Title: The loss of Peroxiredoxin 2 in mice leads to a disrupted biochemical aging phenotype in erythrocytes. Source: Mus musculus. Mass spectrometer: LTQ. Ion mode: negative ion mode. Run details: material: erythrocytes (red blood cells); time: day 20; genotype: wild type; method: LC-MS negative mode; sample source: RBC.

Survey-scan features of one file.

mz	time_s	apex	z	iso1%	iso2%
508.2	314	3.5e3	-	-	-
517.5	314	2.6e3	-	-	-
493.7	314	2.1e3	-	-	-
563.6	314	2.1e3	-	-	-
504.4	314	2.0e3	-	-	-
655.0	314	1.9e3	-	-	-
876.3	314	1.7e3	-	-	-
109.1	314	1.2e4	-	-	-
322.5	314	6.1e3	-	-	-
478.3	314	5.3e3	-	-	-
174.2	314	4.8e3	-	-	-
441.1	314	4.5e3	-	-	-
544.3	314	4.0e3	-	-	-
856.5	314	3.8e3	-	-	-
492.6	314	3.7e3	-	-	-
462.4	314	3.7e3	-	-	-
872.0	314	3.5e3	-	-	-
649.2	314	3.4e3	-	-	-
716.3	314	3.2e3	-	-	-
240.2	314	3.2e3	-	-	-
499.3	314	2.7e3	-	-	-
304.2	314	2.5e3	-	-	-
652.0	314	2.4e3	-	-	-
844.4	314	2.2e3	-	-	-
662.8	314	1.9e3	-	-	-
579.4	314	1.5e3	-	-	-
183.2	315	1.4e4	-	-	-
270.4	315	1.4e4	-	-	-
289.2	315	1.2e4	-	-	-
373.0	315	1.1e4	-	-	-
419.2	315	4.6e3	-	-	-
272.3	315	3.4e3	-	-	-
598.1	315	3.2e3	-	-	-
746.3	315	2.6e3	-	-	-
784.1	315	2.6e3	-	-	-
520.4	315	2.5e3	-	-	-
877.9	315	2.4e3	-	-	-
802.3	315	2.1e3	-	-	-
771.9	315	7.0e3	-	-	-
290.2	315	6.8e3	-	-	-
436.8	315	5.0e3	-	-	-
531.6	315	4.9e3	-	-	-
394.3	315	4.8e3	-	-	-
160.2	315	4.1e3	-	-	-
570.7	315	2.5e3	-	-	-
348.5	315	2.5e3	-	-	-
665.0	315	2.5e3	-	-	-
722.4	315	2.4e3	-	-	-
706.5	315	1.9e3	-	-	-
546.4	315	1.7e3	-	-	-
464.0	315	1.4e4	-	-	-
791.8	315	1.3e4	1	67	-
442.4	315	1.1e4	-	-	-
488.4	315	6.8e3	-	-	-
459.6	315	6.1e3	-	-	-
466.3	315	4.9e3	-	-	-
835.3	315	4.4e3	1	84	-
128.2	315	4.3e3	-	-	-
529.2	315	4.3e3	-	-	-
509.4	315	3.8e3	-	-	-
810.4	315	3.4e3	-	-	-
628.5	315	2.5e3	-	-	-
610.6	315	2.2e3	-	-	-
433.0	316	1.4e4	-	-	-
418.1	316	1.4e4	-	-	-
731.4	316	1.0e4	-	-	-
391.4	316	6.3e3	-	-	-
717.6	316	3.9e3	-	-	-
480.3	316	3.6e3	-	-	-
519.4	316	3.5e3	-	-	-
483.3	316	3.3e3	-	-	-
524.6	316	2.4e3	-	-	-
871.4	316	2.0e3	-	-	-
842.6	316	1.3e3	-	-	-
339.4	316	1.1e4	-	-	-
380.2	316	5.7e3	-	-	-
324.4	316	5.6e3	-	-	-
321.4	316	4.5e3	-	-	-
248.3	316	3.1e3	-	-	-
539.5	316	2.2e3	-	-	-
238.4	317	1.1e4	-	-	-
340.6	317	1.1e4	-	-	-
432.3	317	1.1e4	-	-	-
845.8	317	9.9e3	-	-	-
393.2	317	9.0e3	-	-	-
237.3	317	8.8e3	-	-	-
192.3	317	8.0e3	-	-	-
438.2	317	7.7e3	-	-	-
335.5	317	6.6e3	-	-	-
375.1	317	1.4e4	-	-	-
855.4	317	1.4e4	-	-	-
478.3	317	1.3e4	-	-	-
377.0	317	1.1e4	-	-	-
758.5	317	1.1e4	-	-	-
764.6	317	1.0e4	-	-	-
505.2	317	1.0e4	-	-	-
136.2	317	1.0e4	-	-	-
304.4	317	9.1e3	-	-	-
861.5	317	8.5e3	1	61	-
527.7	317	8.4e3	-	-	-
